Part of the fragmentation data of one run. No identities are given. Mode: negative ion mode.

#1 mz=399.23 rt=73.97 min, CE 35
strong (>30%): 355.30 337.35
medium (5-30%): 327.34 311.35

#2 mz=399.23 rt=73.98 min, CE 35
strong (>30%): 356.33 338.25 337.31
medium (5-30%): 355.18 328.41 312.54 311.86
weak (<5%): 382.36

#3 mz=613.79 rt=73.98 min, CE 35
strong (>30%): 596.34 595.24 589.09 578.44 569.96 568.03 567.00 478.34 470.55 418.14 364.94 282.88
medium (5-30%): 599.03 543.46 542.20 510.18 493.78 452.26 432.21 429.28 372.96 347.27 335.53 302.31 299.10 261.21 252.96 225.00

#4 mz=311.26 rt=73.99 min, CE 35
strong (>30%): 293.25 223.22 183.05
medium (5-30%): 311.28 275.16 267.25 265.35 253.29 249.31 235.28 196.99 183.98
weak (<5%): 291.27

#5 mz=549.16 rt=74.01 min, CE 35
strong (>30%): 503.26
medium (5-30%): 531.30 468.10
weak (<5%): 469.39 459.12 369.42 237.45

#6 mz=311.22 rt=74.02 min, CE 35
strong (>30%): 293.31 265.32 223.24 182.99
medium (5-30%): 311.23 275.27 267.18 253.20 249.29 235.21 197.08 184.02
weak (<5%): 291.28 247.24 239.21 198.11

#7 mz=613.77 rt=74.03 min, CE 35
strong (>30%): 613.70 595.12 582.43 581.60 570.38 569.31 567.04 529.28 467.17 450.72 437.06 427.53 409.48 399.01 338.25 332.15 205.86 198.84
medium (5-30%): 596.37 575.92 568.42 541.31 506.81 453.28 323.09 283.17 282.10 274.79

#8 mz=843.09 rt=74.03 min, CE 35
strong (>30%): 824.85 813.48 781.33 760.80 746.69 700.28 658.73 625.30 554.35 543.24 530.77
medium (5-30%): 804.62 691.62 681.09 641.36 560.42 516.34 501.02

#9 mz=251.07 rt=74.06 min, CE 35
strong (>30%): 251.08
medium (5-30%): 224.25 223.17 208.14 207.14
weak (<5%): 234.14 233.17 222.13 221.35 209.06 206.20 195.17 192.98 181.15 180.14 179.01 168.97 149.03 124.92 123.94 89.07

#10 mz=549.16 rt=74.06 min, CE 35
strong (>30%): 503.26
medium (5-30%): 504.99 480.88 357.21
weak (<5%): 531.38 530.53 470.03 459.63 452.36 369.33 201.98

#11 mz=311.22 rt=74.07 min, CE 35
strong (>30%): 293.28 275.30 223.16 182.99
medium (5-30%): 311.33 265.23 253.25 235.29 184.08
weak (<5%): 291.22 267.13 249.25 247.21 231.20

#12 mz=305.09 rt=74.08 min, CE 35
strong (>30%): 287.32 286.25
medium (5-30%): 215.05 143.02 126.95 124.99
weak (<5%): 275.16 261.28 185.02 161.01 112.93

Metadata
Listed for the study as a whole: food metagenome, blank sample
Instrument: LTQ-FT (Thermo Fisher Scientific)
Run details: food: Honey; organism: food metagenome
Data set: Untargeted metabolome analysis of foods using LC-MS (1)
